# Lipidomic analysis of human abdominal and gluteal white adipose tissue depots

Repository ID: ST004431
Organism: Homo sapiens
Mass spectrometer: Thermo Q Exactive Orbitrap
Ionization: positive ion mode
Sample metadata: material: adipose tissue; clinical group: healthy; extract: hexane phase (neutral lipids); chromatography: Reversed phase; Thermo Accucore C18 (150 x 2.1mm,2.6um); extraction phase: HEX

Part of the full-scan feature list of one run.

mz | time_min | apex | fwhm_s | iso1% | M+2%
286.908 | 32.29 | 8.4e4 | 21 | - | -
521.383 | 32.34 | 2.7e5 | 467 | - | -
415.274 | 32.38 | 3.3e5 | 418 | - | -
682.808 | 32.38 | 3.0e5 | 266 | - | -
348.991 | 32.38 | 2.3e5 | 371 | - | -
615.487 | 32.38 | 9.2e4 | 45 | - | -
956.755 | 32.38 | 8.4e4 | 27 | - | -
393.300 | 32.42 | 8.6e5 | 437 | - | -
614.820 | 32.42 | 3.8e5 | 282 | - | -
349.061 | 32.42 | 2.7e5 | 415 | - | -
685.437 | 32.42 | 2.5e5 | 416 | - | -
808.749 | 32.42 | 9.0e4 | 90 | - | -
448.351 | 32.42 | 8.4e4 | 64 | - | -
363.172 | 32.42 | 7.9e4 | 58 | - | -
350.988 | 32.47 | 2.3e5 | 331 | - | -
385.236 | 32.47 | 1.5e5 | 410 | - | -
628.500 | 32.47 | 1.4e5 | 394 | - | -
866.779 | 32.47 | 9.4e4 | 74 | - | -
835.770 | 32.47 | 7.9e4 | 21 | - | -
429.241 | 32.51 | 7.0e5 | 301 | 27 | -
437.876 | 32.51 | 3.6e5 | 469 | - | -
425.216 | 32.51 | 3.5e5 | 469 | - | -
309.206 | 32.51 | 3.1e5 | 530 | - | -
505.864 | 32.51 | 2.9e5 | 469 | - | -
573.852 | 32.51 | 2.9e5 | 285 | - | -
641.839 | 32.51 | 2.2e5 | 253 | - | -
709.826 | 32.51 | 2.2e5 | 221 | - | -
777.814 | 32.51 | 1.8e5 | 181 | - | -
845.801 | 32.51 | 1.4e5 | 127 | - | -
488.957 | 32.51 | 1.2e5 | 242 | - | -
886.767 | 32.51 | 1.2e5 | 151 | - | -
439.873 | 32.51 | 1.2e5 | 312 | - | -
507.861 | 32.51 | 1.1e5 | 205 | - | -
304.300 | 32.56 | 1.6e6 | 588 | - | -
326.379 | 32.56 | 1.4e6 | 604 | 25 | -
488.874 | 32.56 | 1.4e6 | 247 | - | -
556.861 | 32.56 | 1.1e6 | 229 | - | -
624.849 | 32.56 | 1.0e6 | 197 | - | -
760.824 | 32.56 | 7.3e5 | 101 | 17 | 32
259.133 | 32.56 | 6.0e5 | 333 | - | -
422.883 | 32.56 | 5.2e5 | 277 | - | -
490.871 | 32.56 | 4.2e5 | 247 | - | -
558.858 | 32.56 | 4.1e5 | 205 | - | -
626.846 | 32.56 | 3.8e5 | 135 | - | -
332.332 | 32.56 | 3.2e5 | 528 | - | -
343.296 | 32.56 | 3.1e5 | 530 | - | -
340.358 | 32.56 | 2.7e5 | 578 | - | -
311.930 | 32.56 | 2.3e5 | 239 | - | -
391.108 | 32.56 | 2.1e5 | 323 | - | -
342.374 | 32.56 | 1.8e5 | 504 | - | -
864.766 | 32.56 | 1.6e5 | 477 | - | -
258.137 | 32.56 | 1.4e5 | 250 | - | -
913.786 | 32.56 | 1.0e5 | 40 | - | -
447.905 | 32.60 | 1.0e6 | 27 | - | -
692.836 | 32.60 | 8.6e5 | 143 | - | -
515.893 | 32.60 | 8.5e5 | 19 | - | -
270.978 | 32.60 | 8.3e5 | 85 | - | -
423.200 | 32.60 | 7.1e5 | 205 | 19 | -
828.811 | 32.60 | 7.1e5 | 19 | - | -
583.881 | 32.60 | 6.7e5 | 19 | - | -
651.868 | 32.60 | 6.5e5 | 16 | - | -
451.231 | 32.60 | 6.4e5 | 218 | 22 | -
379.917 | 32.60 | 6.3e5 | 48 | - | -
896.799 | 32.60 | 5.5e5 | 13 | - | -
719.856 | 32.60 | 5.5e5 | 16 | - | -
787.843 | 32.60 | 5.4e5 | 11 | - | -
299.111 | 32.60 | 4.6e5 | 475 | - | -
964.786 | 32.60 | 4.3e5 | 13 | - | -
855.830 | 32.60 | 3.9e5 | 13 | - | -
365.106 | 32.60 | 3.7e5 | 16 | - | -
365.278 | 32.60 | 3.7e5 | 16 | - | -
1032.773 | 32.60 | 3.3e5 | 11 | - | -
923.817 | 32.60 | 3.0e5 | 13 | - | -
991.805 | 32.60 | 2.9e5 | 11 | - | -
731.844 | 32.60 | 2.9e5 | 11 | - | -
694.834 | 32.60 | 2.9e5 | 119 | - | -
697.851 | 32.60 | 2.6e5 | 11 | - | -
417.346 | 32.60 | 2.5e5 | 205 | - | -
1100.761 | 32.60 | 2.3e5 | 13 | - | -
406.954 | 32.60 | 2.3e5 | 13 | - | -
284.332 | 32.60 | 2.1e5 | 19 | - | -
830.809 | 32.60 | 1.9e5 | 45 | - | -
294.241 | 32.60 | 1.9e5 | 24 | - | -
479.263 | 32.60 | 1.8e5 | 48 | - | -
651.336 | 32.60 | 1.7e5 | 19 | - | -
271.189 | 32.60 | 1.5e5 | 141 | - | -
457.277 | 32.60 | 1.3e5 | 50 | - | -
623.305 | 32.60 | 1.1e5 | 29 | - | -
289.178 | 32.60 | 1.1e5 | 336 | - | -
319.225 | 32.60 | 9.4e4 | 226 | - | -
767.661 | 32.60 | 8.8e4 | 53 | - | -
362.227 | 32.60 | 8.3e4 | 29 | - | -
1110.790 | 32.65 | 1.4e6 | 11 | - | -
446.889 | 32.65 | 1.3e6 | 11 | - | -
736.859 | 32.65 | 1.2e6 | 11 | - | -
872.833 | 32.65 | 1.2e6 | 11 | - | -
804.846 | 32.65 | 1.1e6 | 11 | - | -
1178.778 | 32.65 | 1.0e6 | 11 | - | -
256.963 | 32.65 | 1.0e6 | 13 | - | -
378.901 | 32.65 | 8.9e5 | 13 | - | -
940.821 | 32.65 | 8.7e5 | 11 | - | -
514.877 | 32.65 | 8.3e5 | 13 | - | -
582.864 | 32.65 | 7.7e5 | 11 | - | -
668.872 | 32.65 | 7.4e5 | 11 | - | -
273.168 | 32.65 | 6.5e5 | 27 | 15 | -
650.851 | 32.65 | 6.1e5 | 13 | - | -
460.925 | 32.65 | 5.9e5 | 13 | - | -
528.913 | 32.65 | 4.8e5 | 13 | - | -
718.839 | 32.65 | 4.6e5 | 11 | - | -
786.826 | 32.65 | 4.5e5 | 8 | - | -
664.888 | 32.65 | 4.1e5 | 11 | - | -
351.100 | 32.65 | 4.0e5 | 64 | 22 | -
596.901 | 32.65 | 3.9e5 | 13 | - | -
732.875 | 32.65 | 3.7e5 | 11 | - | -
474.941 | 32.65 | 3.6e5 | 16 | - | -
542.929 | 32.65 | 3.2e5 | 13 | - | -
854.814 | 32.65 | 3.0e5 | 11 | - | -
392.938 | 32.65 | 3.0e5 | 13 | - | -
610.916 | 32.65 | 3.0e5 | 13 | - | -
922.802 | 32.65 | 2.6e5 | 11 | - | -
800.863 | 32.65 | 2.4e5 | 11 | - | -
678.904 | 32.65 | 2.3e5 | 11 | - | -
304.155 | 32.65 | 2.2e5 | 66 | - | -
746.891 | 32.65 | 2.1e5 | 11 | - | -
868.853 | 32.65 | 1.9e5 | 8 | - | -
257.137 | 32.65 | 1.7e5 | 32 | - | -
261.111 | 32.65 | 1.7e5 | 191 | - | -
317.116 | 32.65 | 1.5e5 | 53 | - | -
331.210 | 32.65 | 1.3e5 | 13 | - | -
315.179 | 32.65 | 1.2e5 | 29 | - | -
261.131 | 32.65 | 1.1e5 | 19 | - | -
300.896 | 32.69 | 1.6e6 | 13 | - | -
436.872 | 32.69 | 1.2e6 | 16 | - | -
368.884 | 32.69 | 1.2e6 | 16 | - | -
504.860 | 32.69 | 1.1e6 | 16 | - | -
572.847 | 32.69 | 8.5e5 | 16 | - | -
640.835 | 32.69 | 6.7e5 | 13 | - | -
708.822 | 32.69 | 5.5e5 | 16 | - | -
776.809 | 32.69 | 4.7e5 | 11 | - | -
844.796 | 32.69 | 4.0e5 | 11 | - | -
912.784 | 32.69 | 3.5e5 | 11 | - | -
980.771 | 32.69 | 2.4e5 | 11 | - | -
255.979 | 32.69 | 2.2e5 | 11 | - | -
399.179 | 32.69 | 2.0e5 | 16 | - | -
1048.758 | 32.69 | 1.8e5 | 11 | - | -
476.908 | 32.69 | 1.5e5 | 24 | - | -
346.010 | 32.69 | 1.1e5 | 8 | - | -
272.945 | 32.73 | 2.9e5 | 27 | - | -
408.920 | 32.78 | 2.1e5 | 27 | - | -
544.896 | 32.78 | 1.7e5 | 19 | - | -
292.172 | 32.78 | 1.2e5 | 16 | - | -
816.846 | 32.78 | 1.1e5 | 13 | - | -
680.871 | 32.78 | 1.1e5 | 16 | - | -
310.183 | 32.78 | 4.8e4 | 11 | - | -
510.816 | 32.83 | 1.9e5 | 19 | - | -
340.931 | 32.83 | 1.6e5 | 115 | - | -
578.804 | 32.83 | 1.5e5 | 16 | - | -
646.790 | 32.83 | 1.2e5 | 16 | - | -
254.139 | 32.83 | 1.1e5 | 44 | - | -
714.779 | 32.83 | 9.9e4 | 14 | - | -
252.160 | 32.83 | 9.1e4 | 35 | - | -
611.790 | 32.83 | 5.7e4 | 16 | - | -
655.817 | 32.83 | 5.6e4 | 54 | - | -
252.124 | 32.83 | 5.5e4 | 27 | - | -
453.862 | 32.83 | 5.4e4 | 16 | - | -
290.867 | 32.83 | 4.3e4 | 14 | - | -
255.064 | 32.83 | 4.0e4 | 16 | - | -
374.840 | 32.87 | 2.6e5 | 19 | - | -
442.828 | 32.87 | 2.4e5 | 16 | - | -
414.878 | 32.87 | 1.4e5 | 16 | - | -
482.866 | 32.87 | 1.2e5 | 14 | - | -
550.853 | 32.87 | 1.1e5 | 16 | - | -
618.840 | 32.87 | 7.9e4 | 14 | - | -
686.827 | 32.87 | 7.6e4 | 11 | - | -
601.051 | 32.87 | 7.4e4 | 63 | - | -
516.773 | 32.87 | 7.2e4 | 11 | - | -
673.627 | 32.87 | 6.8e4 | 33 | - | -
673.427 | 32.87 | 6.7e4 | 41 | - | -
638.406 | 32.87 | 6.7e4 | 41 | - | -
682.433 | 32.87 | 6.0e4 | 52 | - | -
760.229 | 32.87 | 6.0e4 | 16 | - | -
664.621 | 32.87 | 5.8e4 | 49 | - | -
306.853 | 32.92 | 4.0e5 | 22 | - | -
284.871 | 32.92 | 2.9e5 | 25 | - | -
424.898 | 32.92 | 2.2e5 | 25 | - | -
278.902 | 32.92 | 1.6e5 | 27 | - | -
346.889 | 32.92 | 1.5e5 | 22 | - | -
566.830 | 32.92 | 1.3e5 | 16 | - | -
492.886 | 32.92 | 1.2e5 | 30 | - | -
426.803 | 32.92 | 1.1e5 | 16 | - | -
634.818 | 32.92 | 8.8e4 | 14 | - | -
448.785 | 32.92 | 8.4e4 | 14 | - | -
420.835 | 32.92 | 7.9e4 | 16 | - | -
629.401 | 32.92 | 7.3e4 | 25 | - | -
682.232 | 32.92 | 6.5e4 | 16 | - | -
608.221 | 32.92 | 6.5e4 | 79 | - | -
702.805 | 32.92 | 6.3e4 | 11 | - | -
488.822 | 32.92 | 5.8e4 | 14 | - | -
638.206 | 32.92 | 5.8e4 | 27 | - | -
322.827 | 32.92 | 5.5e4 | 14 | - | -
629.600 | 32.92 | 5.2e4 | 22 | - | -
620.595 | 32.92 | 5.1e4 | 22 | - | -
623.231 | 32.92 | 5.0e4 | 36 | - | -
656.016 | 32.92 | 4.5e4 | 33 | - | -
638.005 | 32.92 | 4.4e4 | 22 | - | -
699.642 | 32.92 | 4.2e4 | 16 | - | -
708.448 | 32.92 | 3.6e4 | 25 | - | -
681.486 | 32.92 | 3.6e4 | 52 | - | -
262.889 | 32.96 | 2.3e5 | 27 | - | -
430.855 | 32.96 | 2.3e5 | 25 | - | -
498.842 | 32.96 | 1.5e5 | 19 | - | -
404.820 | 32.96 | 1.4e5 | 19 | - | -
382.838 | 32.96 | 1.2e5 | 25 | - | -
352.846 | 32.96 | 1.1e5 | 22 | - | -
504.799 | 32.96 | 1.1e5 | 16 | - | -
593.546 | 32.96 | 7.6e4 | 60 | - | -
600.884 | 32.96 | 7.1e4 | 44 | 73 | -
572.787 | 32.96 | 6.9e4 | 16 | - | -
544.836 | 32.96 | 6.8e4 | 16 | - | -
664.822 | 32.96 | 6.4e4 | 38 | - | -
700.043 | 32.96 | 6.1e4 | 33 | - | -
691.037 | 32.96 | 5.4e4 | 52 | - | -
717.453 | 32.96 | 5.2e4 | 68 | - | -
640.774 | 32.96 | 5.1e4 | 11 | - | -
612.823 | 32.96 | 5.0e4 | 14 | - | -
571.533 | 32.96 | 4.8e4 | 30 | - | -
752.675 | 32.96 | 4.7e4 | 92 | - | -
744.069 | 32.96 | 4.4e4 | 63 | - | -
391.830 | 32.96 | 4.1e4 | 11 | - | -
804.254 | 32.96 | 3.9e4 | 16 | - | -
436.811 | 33.01 | 1.3e5 | 22 | - | -
470.892 | 33.01 | 7.5e4 | 30 | - | -
644.910 | 33.01 | 6.2e4 | 49 | - | -
330.864 | 33.01 | 6.1e4 | 22 | - | -
717.654 | 33.01 | 5.7e4 | 41 | - | -
578.871 | 33.01 | 5.5e4 | 44 | - | -
270.972 | 33.01 | 5.3e4 | 33 | - | -
510.755 | 33.01 | 5.0e4 | 14 | - | -
538.879 | 33.01 | 4.8e4 | 19 | - | -
690.835 | 33.01 | 4.8e4 | 38 | - | -
659.586 | 33.01 | 4.7e4 | 33 | - | -
550.792 | 33.01 | 4.1e4 | 14 | - | -
279.196 | 33.01 | 3.0e4 | 19 | - | -
368.823 | 33.05 | 2.0e5 | 30 | - | -
476.849 | 33.05 | 8.2e4 | 25 | - | -
615.559 | 33.05 | 6.0e4 | 74 | 88 | -
586.208 | 33.05 | 6.0e4 | 55 | - | -
691.238 | 33.05 | 5.6e4 | 44 | - | -
726.258 | 33.05 | 4.9e4 | 52 | - | -
628.801 | 33.05 | 4.7e4 | 22 | - | -
378.841 | 33.05 | 4.7e4 | 38 | - | -
770.485 | 33.05 | 4.4e4 | 46 | - | -
414.818 | 33.05 | 4.0e4 | 16 | - | -
634.757 | 33.05 | 3.9e4 | 14 | - | -
384.797 | 33.05 | 3.8e4 | 14 | - | -
666.923 | 33.05 | 3.5e4 | 16 | - | -
447.845 | 33.05 | 3.3e4 | 25 | - | -
674.429 | 33.05 | 3.2e4 | 19 | - | -
446.829 | 33.05 | 3.2e4 | 11 | - | -
346.841 | 33.10 | 1.1e5 | 44 | - | -
402.904 | 33.10 | 1.1e5 | 49 | - | -
615.726 | 33.10 | 7.7e4 | 52 | - | -
408.861 | 33.10 | 7.4e4 | 27 | - | -
708.648 | 33.10 | 6.4e4 | 36 | - | -
708.848 | 33.10 | 6.3e4 | 41 | - | -
600.716 | 33.10 | 5.6e4 | 46 | - | -
566.770 | 33.10 | 5.3e4 | 33 | - | -
482.806 | 33.10 | 5.2e4 | 19 | - | -
637.570 | 33.10 | 5.0e4 | 74 | - | -
752.875 | 33.10 | 5.0e4 | 52 | - | -
699.842 | 33.10 | 4.9e4 | 41 | - | -
593.880 | 33.10 | 4.6e4 | 27 | - | -
381.899 | 33.10 | 4.6e4 | 38 | - | -
652.582 | 33.10 | 4.2e4 | 41 | - | -
870.546 | 33.10 | 3.8e4 | 16 | - | -
586.041 | 33.10 | 3.7e4 | 36 | 154 | -
793.713 | 33.10 | 3.4e4 | 92 | - | -
334.916 | 33.14 | 1.2e5 | 74 | - | -
420.784 | 33.14 | 8.1e4 | 30 | - | -
623.064 | 33.14 | 6.7e4 | 52 | - | -
630.234 | 33.14 | 6.1e4 | 74 | - | -
498.782 | 33.14 | 6.0e4 | 46 | - | -
400.930 | 33.14 | 3.8e4 | 30 | - | -
310.853 | 33.14 | 3.5e4 | 71 | - | -
360.275 | 33.14 | 3.4e4 | 71 | - | -
430.794 | 33.19 | 1.1e5 | 60 | - | -
398.803 | 33.19 | 6.7e4 | 41 | - | -
326.986 | 33.19 | 6.1e4 | 55 | - | -
622.896 | 33.19 | 6.1e4 | 111 | - | -
313.911 | 33.19 | 4.8e4 | 33 | - | -
606.804 | 33.19 | 4.3e4 | 71 | - | -
417.848 | 33.19 | 3.7e4 | 25 | - | -
341.862 | 33.19 | 3.4e4 | 19 | - | -
503.415 | 33.19 | 3.1e4 | 33 | - | -
300.025 | 33.23 | 6.9e4 | 55 | - | -
338.912 | 33.23 | 5.9e4 | 57 | - | -
307.955 | 33.23 | 5.4e4 | 76 | - | -
579.037 | 33.23 | 4.6e4 | 55 | - | -
357.956 | 33.23 | 4.4e4 | 57 | - | -
376.821 | 33.23 | 3.5e4 | 27 | - | -
696.441 | 33.23 | 3.4e4 | 27 | - | -
260.002 | 33.23 | 3.2e4 | 14 | - | -
314.233 | 33.23 | 2.8e4 | 57 | - | -
297.898 | 33.28 | 1.1e5 | 89 | - | -
630.401 | 33.28 | 6.5e4 | 84 | - | -
630.565 | 33.28 | 5.4e4 | 87 | - | -
456.944 | 33.28 | 4.9e4 | 49 | - | -
279.033 | 33.28 | 4.6e4 | 60 | - | -
637.906 | 33.28 | 4.6e4 | 92 | - | -
659.920 | 33.28 | 4.5e4 | 25 | - | -
532.862 | 33.28 | 4.4e4 | 65 | - | -
690.771 | 33.28 | 3.8e4 | 55 | - | -
640.517 | 33.28 | 2.8e4 | 33 | - | -
264.967 | 33.28 | 2.8e4 | 22 | - | -
403.833 | 33.33 | 6.1e4 | 57 | - | -
292.943 | 33.33 | 6.1e4 | 57 | - | -
348.920 | 33.33 | 5.3e4 | 97 | - | -
726.660 | 33.33 | 3.5e4 | 44 | - | -
316.929 | 33.33 | 3.5e4 | 25 | - | -
315.909 | 33.33 | 3.3e4 | 33 | - | -
458.349 | 33.33 | 3.3e4 | 41 | - | -
436.930 | 33.33 | 3.1e4 | 36 | - | -
280.994 | 33.37 | 3.9e4 | 41 | - | -
667.257 | 33.37 | 3.7e4 | 25 | - | -
668.775 | 33.37 | 2.7e4 | 22 | - | -
464.875 | 33.42 | 7.2e4 | 76 | - | -
348.933 | 33.42 | 5.8e4 | 81 | - | -
735.264 | 33.42 | 4.3e4 | 46 | - | -
376.872 | 33.46 | 4.0e4 | 44 | - | -
504.355 | 33.46 | 2.8e4 | 35 | - | -
593.379 | 33.51 | 4.2e4 | 103 | - | -
743.869 | 33.51 | 4.1e4 | 36 | - | -
284.939 | 33.51 | 3.7e4 | 55 | - | -
519.905 | 33.51 | 2.7e4 | 27 | - | -
370.916 | 33.56 | 4.1e4 | 73 | - | -
527.835 | 33.56 | 3.6e4 | 60 | - | -
645.415 | 33.56 | 3.4e4 | 27 | - | -
616.767 | 33.56 | 3.3e4 | 41 | - | -
496.824 | 33.56 | 3.0e4 | 49 | - | -
316.249 | 33.56 | 2.9e4 | 36 | - | -
440.811 | 33.56 | 2.7e4 | 38 | - | -
316.155 | 33.56 | 2.6e4 | 33 | - | -
367.965 | 33.60 | 5.7e4 | 89 | - | -
765.645 | 33.60 | 3.5e4 | 79 | - | -
684.754 | 33.60 | 3.5e4 | 36 | - | -
266.928 | 33.60 | 3.3e4 | 36 | - | -
310.224 | 33.60 | 3.3e4 | 68 | - | -
600.788 | 33.60 | 3.2e4 | 36 | - | -
325.918 | 33.60 | 3.2e4 | 41 | - | -
388.270 | 33.60 | 3.0e4 | 52 | - | -
354.886 | 33.60 | 2.8e4 | 16 | - | -
486.809 | 33.64 | 4.9e4 | 79 | - | -
546.866 | 33.64 | 3.9e4 | 54 | - | -
251.165 | 33.64 | 3.4e4 | 57 | - | -
460.328 | 33.64 | 3.3e4 | 52 | - | -
722.595 | 33.64 | 2.9e4 | 19 | - | -
515.415 | 33.64 | 2.9e4 | 22 | - | -
451.917 | 33.64 | 2.6e4 | 14 | - | -
659.752 | 33.69 | 4.6e4 | 57 | - | -
388.307 | 33.69 | 3.5e4 | 63 | - | -
292.986 | 33.69 | 3.5e4 | 84 | - | -
410.951 | 33.69 | 3.4e4 | 81 | - | -
347.900 | 33.74 | 4.1e4 | 68 | - | -
623.230 | 33.74 | 3.8e4 | 14 | - | -
440.319 | 33.74 | 3.2e4 | 27 | - | -
514.377 | 33.74 | 3.1e4 | 13 | - | -
452.235 | 33.74 | 2.7e4 | 25 | - | -
678.798 | 33.78 | 4.0e4 | 89 | - | -
637.404 | 33.78 | 3.9e4 | 49 | - | -
862.752 | 33.78 | 3.1e4 | 44 | - | -
285.170 | 33.78 | 3.1e4 | 30 | - | -
542.824 | 33.83 | 4.3e4 | 68 | - | -
445.961 | 33.83 | 4.1e4 | 43 | - | -
374.255 | 33.83 | 3.4e4 | 81 | - | -
433.898 | 33.83 | 3.2e4 | 75 | - | -
544.388 | 33.83 | 2.9e4 | 30 | - | -
459.848 | 33.87 | 3.5e4 | 70 | - | -
614.504 | 33.87 | 3.2e4 | 103 | - | -
708.646 | 33.96 | 3.4e4 | 19 | - | -
416.302 | 34.01 | 2.6e4 | 19 | - | -
424.203 | 34.10 | 3.4e4 | 14 | - | -
615.893 | 34.10 | 3.0e4 | 19 | - | -
905.625 | 34.10 | 3.0e4 | 19 | - | -
418.305 | 34.19 | 2.7e4 | 35 | - | -
549.381 | 34.23 | 3.6e4 | 84 | - | -
280.163 | 34.23 | 2.8e4 | 45 | - | -
751.630 | 34.28 | 3.0e4 | 19 | - | -
493.829 | 34.28 | 3.0e4 | 13 | - | -
482.796 | 34.28 | 2.7e4 | 37 | - | -
518.371 | 34.32 | 4.0e4 | 84 | - | -
684.813 | 34.32 | 2.7e4 | 21 | - | -
300.262 | 34.32 | 2.6e4 | 40 | - | -
260.158 | 34.37 | 3.3e4 | 21 | - | -
288.290 | 34.37 | 2.6e4 | 29 | - | -
440.318 | 34.45 | 3.8e4 | 29 | - | -
360.239 | 34.45 | 2.9e4 | 21 | - | -
754.621 | 34.50 | 3.0e4 | 81 | - | -
332.992 | 34.50 | 2.9e4 | 57 | - | -
544.388 | 34.54 | 2.6e4 | 21 | - | -
608.220 | 34.59 | 4.0e4 | 21 | - | -
319.225 | 34.59 | 2.8e4 | 24 | - | -
285.170 | 34.63 | 2.9e4 | 32 | - | -
